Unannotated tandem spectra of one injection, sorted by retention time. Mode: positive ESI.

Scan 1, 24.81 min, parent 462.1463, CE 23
58.9668;225 / 228.9663;999 / 381.7173;282 / 435.3488;255

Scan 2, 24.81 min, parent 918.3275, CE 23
175.4727;217 / 210.4149;237 / 228.9662;999 / 358.4295;244

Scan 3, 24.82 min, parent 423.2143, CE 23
88.9783;75 / 185.1869;66 / 228.9692;112 / 242.0149;76 /
306.2451;56 / 348.8390;65 / 394.9116;68 / 423.2143;999

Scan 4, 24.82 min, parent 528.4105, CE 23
125.9948;423 / 228.9681;999 / 246.8916;440 / 367.8062;495 /
369.4039;478 / 487.0446;518

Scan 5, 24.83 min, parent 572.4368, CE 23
138.8652;761 / 280.1161;999 / 306.0905;770 / 450.0038;831 /
502.5979;759

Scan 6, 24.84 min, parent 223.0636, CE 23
60.9745;141 / 90.9763;180 / 215.9214;135 / 218.2346;135 /
223.0637;999

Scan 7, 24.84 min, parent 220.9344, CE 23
60.0761;239 / 90.9768;999 / 151.0607;271

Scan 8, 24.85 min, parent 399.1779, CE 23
228.9646;43 / 270.1811;22 / 319.1856;21 / 399.1776;999

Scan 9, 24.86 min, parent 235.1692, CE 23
235.1135;17 / 235.1691;999

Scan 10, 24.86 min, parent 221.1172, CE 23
90.9768;264 / 221.1173;999

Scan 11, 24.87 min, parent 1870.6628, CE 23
159.3995;245 / 163.4788;272 / 169.3455;298 / 202.0891;448 /
228.9663;999 / 266.9420;276 / 405.1043;253

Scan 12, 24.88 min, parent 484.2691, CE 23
143.9465;314 / 197.2160;262 / 202.0893;581 / 216.1227;303 /
228.9668;383 / 232.0645;290 / 280.9337;299 / 287.3424;277 /
319.7489;276 / 341.7240;273 / 484.2742;999

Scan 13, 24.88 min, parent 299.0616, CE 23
75.0730;587 / 88.9021;541 / 157.9430;531 / 162.0200;561 /
202.0893;999 / 225.1280;911 / 228.9638;779 / 241.8445;517 /
299.0627;941

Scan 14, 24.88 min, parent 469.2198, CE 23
124.0643;184 / 260.1783;267 / 469.2177;999

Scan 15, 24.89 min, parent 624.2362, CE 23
83.0674;585 / 95.9885;653 / 145.9156;636 / 228.9657;999 /
317.3822;627 / 487.9117;731 / 559.6663;659 / 602.4766;683

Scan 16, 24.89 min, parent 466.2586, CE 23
98.9203;509 / 202.0893;999 / 228.9607;642 / 228.9727;636 /
305.2378;470 / 324.3219;588 / 444.9400;589

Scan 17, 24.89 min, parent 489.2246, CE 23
79.0513;76 / 98.8655;65 / 127.1249;67 / 141.0049;66 /
202.0894;122 / 223.0712;67 / 228.9666;236 / 391.7312;80 /
400.9834;106 / 429.9607;75 / 489.2242;999

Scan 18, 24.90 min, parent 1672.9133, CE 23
155.9789;849 / 182.3212;889 / 188.3376;770 / 275.7845;950 /
309.1057;920 / 379.0459;765 / 554.4632;888 / 655.4763;922 /
1079.7761;853 / 1511.2040;906 / 1651.9305;999

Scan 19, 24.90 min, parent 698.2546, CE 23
78.9437;593 / 80.9478;758 / 202.0893;995 / 211.7607;698 /
228.9626;660 / 239.0950;509 / 369.1212;999 / 377.7945;552 /
423.1205;607 / 435.9114;559 / 450.1458;510 / 500.0160;554 /
537.4057;493 / 551.3937;565 / 625.4399;548 / 653.2457;543 /
680.4855;575 / 693.7061;542

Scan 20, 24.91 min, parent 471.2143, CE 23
202.0893;259 / 228.9627;164 / 235.8911;132 / 321.7648;135 /
416.7798;155 / 471.2123;999

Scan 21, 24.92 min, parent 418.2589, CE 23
52.8116;888 / 61.6583;874 / 63.7652;820 / 70.1883;773 /
73.1402;910 / 76.6220;911 / 82.8543;887 / 91.3365;825 /
93.8288;802 / 109.3997;921 / 130.5385;789 / 136.6283;813 /
139.4182;812 / 144.4767;862 / 183.3672;999 / 223.3714;809 /
403.4346;899

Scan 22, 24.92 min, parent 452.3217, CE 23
55.0823;931 / 121.9806;856 / 149.0394;999 / 228.9623;989 /
342.3045;846

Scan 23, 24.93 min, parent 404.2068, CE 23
149.0646;560 / 202.0894;999 / 228.9653;876 / 378.0241;530

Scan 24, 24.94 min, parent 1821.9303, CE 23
202.0892;999 / 228.9661;864 / 358.0643;536 / 409.3166;545 /
419.0900;536 / 426.8955;591 / 949.6772;593 / 1018.3029;537 /
1031.8248;570 / 1139.6656;634 / 1174.2961;594 / 1175.7102;636

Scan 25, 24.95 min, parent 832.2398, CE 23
88.9785;93 / 166.0642;89 / 202.0891;165 / 221.0840;144 /
239.0964;140 / 263.9655;97 / 281.0515;119 / 296.9131;87 /
299.0616;446 / 341.0189;116 / 355.0698;999 / 359.0291;106 /
360.1068;88 / 415.0367;127 / 429.0904;205 / 472.2953;81 /
529.4074;88 / 815.0366;88

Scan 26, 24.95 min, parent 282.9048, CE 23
58.0868;132 / 107.1442;141 / 202.0659;256 / 202.0893;244 /
209.9360;131 / 228.9660;999

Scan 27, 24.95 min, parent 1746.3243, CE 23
249.3924;855 / 288.9072;842 / 408.8010;820 / 421.4482;796 /
469.1548;999 / 502.0839;802 / 700.9333;994 / 725.7731;949

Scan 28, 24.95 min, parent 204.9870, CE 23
88.9783;154 / 130.8642;83 / 200.0343;87 / 204.9869;999

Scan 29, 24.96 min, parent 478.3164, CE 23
62.9745;789 / 113.0123;710 / 142.0226;660 / 154.1297;687 /
198.0345;659 / 228.9632;999 / 334.9512;735 / 439.9795;692 /
450.8075;819

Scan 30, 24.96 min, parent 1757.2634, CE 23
203.0707;212 / 228.9558;496 / 228.9709;999 / 229.6852;278 /
283.2020;249 / 323.5720;246 / 467.5322;239 / 514.7616;234 /
584.8846;215 / 1080.8688;269

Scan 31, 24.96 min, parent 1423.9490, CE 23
202.0892;999 / 294.2489;580 / 348.0165;524 / 385.9757;464 /
497.1775;501 / 627.3469;589 / 1268.9275;522

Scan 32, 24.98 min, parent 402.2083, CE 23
51.0364;867 / 52.3519;827 / 61.8463;831 / 66.7088;844 /
67.1768;871 / 78.2436;740 / 89.2205;806 / 93.3907;999 /
121.5285;816 / 139.7595;773 / 176.5892;798 / 246.6744;884 /
307.3387;795

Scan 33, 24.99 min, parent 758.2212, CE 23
149.0452;109 / 167.0553;80 / 202.0892;122 / 221.0848;177 /
225.0442;70 / 228.9640;57 / 239.0953;173 / 281.0510;390 /
299.0620;999 / 341.0165;123 / 355.0696;523 / 359.0281;326 /
369.1267;63 / 415.0366;569 / 429.0883;643 / 503.1078;574 /
608.6388;56 / 681.8928;54 / 708.9727;61 / 758.2259;65

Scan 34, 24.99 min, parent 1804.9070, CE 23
228.9655;999 / 250.7917;113 / 319.8703;115 / 451.5027;110 /
528.6655;119 / 624.3587;121 / 736.2643;112 / 1162.8279;135

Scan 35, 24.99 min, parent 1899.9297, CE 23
154.3040;764 / 207.6215;682 / 291.2506;824 / 868.0998;937 /
951.1454;686 / 1130.1490;813 / 1382.9849;999

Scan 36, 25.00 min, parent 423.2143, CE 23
52.2181;54 / 58.8554;59 / 59.2153;61 / 67.3254;58 /
69.2707;53 / 81.6363;62 / 91.7295;63 / 95.1796;58 /
100.8045;57 / 186.2601;56 / 423.2137;999

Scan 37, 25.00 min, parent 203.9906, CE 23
133.9343;148 / 167.8686;142 / 203.9900;999

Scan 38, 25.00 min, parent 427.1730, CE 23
73.9158;176 / 211.8836;175 / 228.9694;258 / 259.3254;177 /
264.8963;153 / 293.1581;173 / 327.1862;155 / 334.3081;178 /
427.1727;999

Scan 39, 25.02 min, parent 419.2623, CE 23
71.8839;737 / 73.0924;999 / 98.9156;879 / 134.8671;868

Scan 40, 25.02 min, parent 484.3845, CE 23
80.8186;828 / 82.5147;972 / 83.3140;841 / 85.2972;853 /
90.7078;867 / 91.1454;877 / 108.1539;883 / 206.7608;985 /
274.6481;999

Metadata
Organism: Homo sapiens
Mass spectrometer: Thermo Orbitrap Exploris 240
Time: 24 hours post infection
Material: cultured fibroblast cells
Treatment: mock infection
Strain: HFF-hTERT fibroblasts
Run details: infection status: Uninfected; chromatography: Reversed phase; Phenomenex Kinetex C18 (100 x 2.1mm,2.6um)
Dataset: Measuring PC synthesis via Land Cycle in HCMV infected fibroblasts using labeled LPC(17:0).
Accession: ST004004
